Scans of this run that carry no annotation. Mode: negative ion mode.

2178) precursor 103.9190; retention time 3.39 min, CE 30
87.9242 1
103.9191 100

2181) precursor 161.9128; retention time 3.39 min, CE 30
115.9196 100
161.9128 32

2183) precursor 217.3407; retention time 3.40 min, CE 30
52.9065 8
54.0088 9
61.9871 33
85.0280 9
88.0391 39
116.9273 10
124.8902 89
146.0819 37
149.8474 8
188.8938 100

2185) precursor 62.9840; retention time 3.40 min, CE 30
62.9841 100
62.9910 32

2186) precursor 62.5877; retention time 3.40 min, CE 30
61.9869 100
62.9839 2
62.9910 1

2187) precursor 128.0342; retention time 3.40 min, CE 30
56.1065 1
63.7806 1
70.8648 2
82.0285 2
120.8226 1
128.0344 100

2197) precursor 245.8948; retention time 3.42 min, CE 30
61.9871 100
199.9013 44
245.8949 51

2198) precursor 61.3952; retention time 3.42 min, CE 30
61.3961 100
61.4205 26
61.7236 13
61.8506 28
61.8545 72

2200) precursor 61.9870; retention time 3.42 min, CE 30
61.9870 100

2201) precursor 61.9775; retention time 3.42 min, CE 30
61.9870 100

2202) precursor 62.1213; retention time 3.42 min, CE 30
61.9870 100

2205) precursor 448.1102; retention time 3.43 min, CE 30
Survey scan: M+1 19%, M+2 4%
61.9871 100

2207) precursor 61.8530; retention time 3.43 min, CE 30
61.9870 100

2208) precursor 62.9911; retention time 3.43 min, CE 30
62.9841 100
62.9910 31

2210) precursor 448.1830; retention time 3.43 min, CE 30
61.9870 100

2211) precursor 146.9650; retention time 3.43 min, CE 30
61.9871 100

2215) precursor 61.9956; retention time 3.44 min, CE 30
61.9870 100

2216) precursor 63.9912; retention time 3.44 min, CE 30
63.9913 100

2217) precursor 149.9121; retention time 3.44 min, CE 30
103.9191 100

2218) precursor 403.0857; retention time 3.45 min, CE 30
61.9871 100

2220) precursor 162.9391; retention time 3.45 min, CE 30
61.9871 100
116.9198 13

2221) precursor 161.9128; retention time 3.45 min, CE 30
115.9196 100
161.9128 32

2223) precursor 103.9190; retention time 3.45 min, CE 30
103.9191 100
103.9402 1

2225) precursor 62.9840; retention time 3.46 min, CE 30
62.9841 100
62.9910 30

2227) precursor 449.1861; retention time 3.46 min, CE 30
61.9870 100

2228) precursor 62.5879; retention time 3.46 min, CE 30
61.9870 100
62.9840 4
62.9911 1

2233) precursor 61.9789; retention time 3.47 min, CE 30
61.9870 100

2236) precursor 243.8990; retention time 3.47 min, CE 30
61.9871 100
103.9191 5
151.9158 4
197.9062 49
215.9206 5
243.8995 49

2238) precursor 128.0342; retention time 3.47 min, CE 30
128.0343 100

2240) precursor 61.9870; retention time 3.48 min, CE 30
61.9870 100

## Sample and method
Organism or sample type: Arabidopsis thaliana
Mass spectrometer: Thermo Q Exactive HF hybrid Orbitrap
Run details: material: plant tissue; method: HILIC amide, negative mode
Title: Arabidopsis Nit1 knockout metabolomics
